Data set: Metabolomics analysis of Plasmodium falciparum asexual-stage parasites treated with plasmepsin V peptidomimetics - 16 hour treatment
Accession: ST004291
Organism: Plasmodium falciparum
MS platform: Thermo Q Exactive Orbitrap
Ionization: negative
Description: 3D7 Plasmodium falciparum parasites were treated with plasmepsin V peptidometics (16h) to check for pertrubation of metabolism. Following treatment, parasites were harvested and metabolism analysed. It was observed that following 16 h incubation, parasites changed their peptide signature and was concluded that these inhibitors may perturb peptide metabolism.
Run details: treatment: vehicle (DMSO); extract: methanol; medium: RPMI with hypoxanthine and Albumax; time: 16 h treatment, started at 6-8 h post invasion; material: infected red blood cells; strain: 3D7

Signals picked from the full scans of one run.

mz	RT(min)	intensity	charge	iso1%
117.019	15.55	4.4e5	-	-
536.729	15.57	1.3e6	-	-
242.895	15.57	3.8e5	-	-
129.019	15.59	5.1e5	1	4
147.030	15.60	4.2e6	1	7
174.088	15.60	3.9e5	-	-
474.729	15.62	9.0e5	-	-
300.859	15.62	7.8e5	-	-
104.035	15.66	2.2e6	1	3
203.992	15.66	4.4e5	-	-
96.969	15.79	9.6e5	-	-
472.750	15.90	6.1e5	1	10
410.748	15.90	5.9e5	-	-
739.499	15.90	5.7e5	-	-
372.794	15.93	1.6e6	1	4
328.804	15.93	8.7e5	-	-
272.838	15.95	5.1e6	1	2
225.161	15.95	3.4e6	-	-
192.890	15.97	1.1e6	-	-
234.882	15.98	1.6e6	1	2
310.812	15.98	6.0e5	-	-
446.724	15.98	3.9e5	-	-
190.892	16.00	7.2e6	-	-
196.926	16.00	6.3e6	1	2
308.814	16.00	3.0e6	-	-
406.791	16.00	1.2e6	-	-
270.858	16.00	9.8e5	-	-
408.769	16.00	8.4e5	-	-
444.747	16.00	6.7e5	-	-
254.845	16.00	5.5e5	-	-
364.781	16.00	5.2e5	-	-
96.969	16.01	1.9e7	-	-
232.902	16.01	7.7e6	-	-
134.926	16.01	4.6e6	-	-
252.848	16.01	4.0e6	-	-
330.879	16.01	2.4e6	-	-
152.936	16.01	2.1e6	-	-
368.835	16.01	1.8e6	-	-
95.986	16.01	1.2e6	-	-
214.892	16.01	9.3e5	-	-
466.812	16.01	7.5e5	-	-
504.768	16.01	7.0e5	-	-
428.856	16.01	6.1e5	-	-
580.680	16.01	4.9e5	-	-
482.703	16.01	3.8e5	1	8
194.947	16.03	7.2e6	-	-
176.936	16.03	3.2e6	-	-
292.923	16.03	8.2e5	-	-
542.723	16.03	6.0e5	-	-
234.899	16.03	4.9e5	-	-
226.165	16.14	4.5e5	1	10
145.014	16.22	1.3e6	1	6
259.022	16.27	5.5e5	1	7
133.014	16.51	1.8e7	1	5
115.004	16.53	9.0e5	1	5
95.986	16.63	4.5e5	-	-
565.048	16.64	1.1e6	1	17
259.023	16.99	1.8e6	1	7
179.056	17.04	3.0e6	1	7
514.329	17.30	7.8e5	1	25
175.036	17.32	2.9e6	1	6
132.030	17.32	1.2e6	1	5
338.067	17.40	1.0e6	1	13
96.970	17.42	7.2e5	-	-
305.069	17.43	1.3e6	2	25
611.146	17.45	7.7e6	1	26
649.101	17.45	1.1e6	1	27
505.989	17.45	4.3e5	-	-
687.057	17.45	4.1e5	1	38
184.986	17.56	7.5e5	1	3
96.970	17.58	7.1e5	-	-
172.917	17.73	5.4e5	-	-
96.970	17.93	6.4e5	-	-
96.970	18.13	5.9e5	-	-
96.960	18.25	3.8e5	-	-
90.971	18.27	3.9e5	-	-
96.970	18.35	5.3e5	-	-
96.960	18.40	7.6e5	-	-
90.971	18.45	3.8e5	-	-
96.960	18.49	1.2e6	-	-
290.968	18.54	4.3e5	1	6
96.960	18.57	1.9e6	-	-
354.062	18.59	3.1e6	1	12
549.296	18.60	1.5e6	1	28
194.937	18.64	4.2e5	-	-
88.988	18.64	3.9e5	1	3
194.928	18.69	3.6e6	-	-
96.960	18.69	2.6e6	-	-
152.918	18.70	6.9e5	-	-
232.884	18.70	4.4e5	-	-
216.909	18.72	5.4e5	-	-
96.970	18.89	3.9e5	-	-
90.971	18.94	4.1e5	-	-
96.970	19.01	4.1e5	-	-
96.970	19.44	3.9e5	-	-
514.328	19.46	4.0e5	1	25
152.927	19.54	4.8e5	-	-
96.970	19.68	3.7e5	-	-
90.971	20.10	5.7e5	-	-
90.971	20.31	5.9e5	-	-
